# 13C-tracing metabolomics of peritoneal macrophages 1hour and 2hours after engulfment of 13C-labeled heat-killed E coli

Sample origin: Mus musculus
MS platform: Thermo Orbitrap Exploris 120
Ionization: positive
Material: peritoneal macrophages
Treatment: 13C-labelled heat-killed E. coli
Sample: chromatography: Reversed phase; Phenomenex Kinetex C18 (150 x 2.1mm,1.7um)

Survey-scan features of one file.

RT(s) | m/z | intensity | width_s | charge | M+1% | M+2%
224 | 102.553 | 2.2e5 | 2 | - | - | -
224 | 201.973 | 2.0e5 | 2 | - | - | -
224 | 471.238 | 2.0e5 | 2 | - | - | -
224 | 788.545 | 1.9e5 | 6 | - | - | -
224 | 83.039 | 1.7e5 | 2 | - | - | -
224 | 292.913 | 1.5e5 | 2 | - | - | -
224 | 123.040 | 9.3e5 | 2 | - | - | -
224 | 174.957 | 8.8e5 | 3 | - | - | -
224 | 334.912 | 8.3e5 | 2 | - | - | -
224 | 211.011 | 7.9e5 | 2 | - | - | -
224 | 291.890 | 7.8e5 | 2 | - | - | -
224 | 434.735 | 7.8e5 | 1 | - | - | -
224 | 293.885 | 7.0e5 | 2 | - | - | -
224 | 69.994 | 6.4e5 | 1 | - | - | -
224 | 92.006 | 5.1e5 | 1 | - | - | -
224 | 91.006 | 5.0e5 | 3 | - | - | -
224 | 83.038 | 4.3e5 | 2 | - | - | -
224 | 169.046 | 3.9e5 | 2 | - | - | -
224 | 384.290 | 3.8e5 | 1 | - | - | -
224 | 145.981 | 3.7e5 | 2 | - | - | -
224 | 404.743 | 3.7e5 | 2 | 2 | 54 | -
224 | 142.984 | 3.5e5 | 3 | - | - | -
224 | 433.764 | 3.2e5 | 3 | - | - | -
224 | 309.900 | 3.1e5 | 2 | - | - | -
224 | 311.896 | 2.8e5 | 2 | - | - | -
224 | 93.503 | 2.8e5 | 3 | - | - | -
224 | 144.989 | 2.7e5 | 3 | - | - | -
224 | 153.033 | 2.5e5 | 2 | - | - | -
224 | 451.727 | 2.4e5 | 2 | - | - | -
224 | 255.939 | 2.2e5 | 3 | - | - | -
224 | 324.883 | 2.2e5 | 2 | - | - | -
224 | 380.251 | 2.2e5 | 2 | - | - | -
224 | 190.489 | 2.0e5 | 2 | - | - | -
224 | 127.968 | 1.7e5 | 2 | - | - | -
224 | 447.743 | 1.6e5 | 2 | - | - | -
224 | 732.554 | 1.4e5 | 3 | - | - | -
224 | 185.983 | 1.0e6 | 2 | 1 | 16 | 72
224 | 112.517 | 1.0e6 | 4 | - | - | -
224 | 371.264 | 7.8e5 | 2 | - | - | -
224 | 140.962 | 6.2e5 | 2 | - | - | -
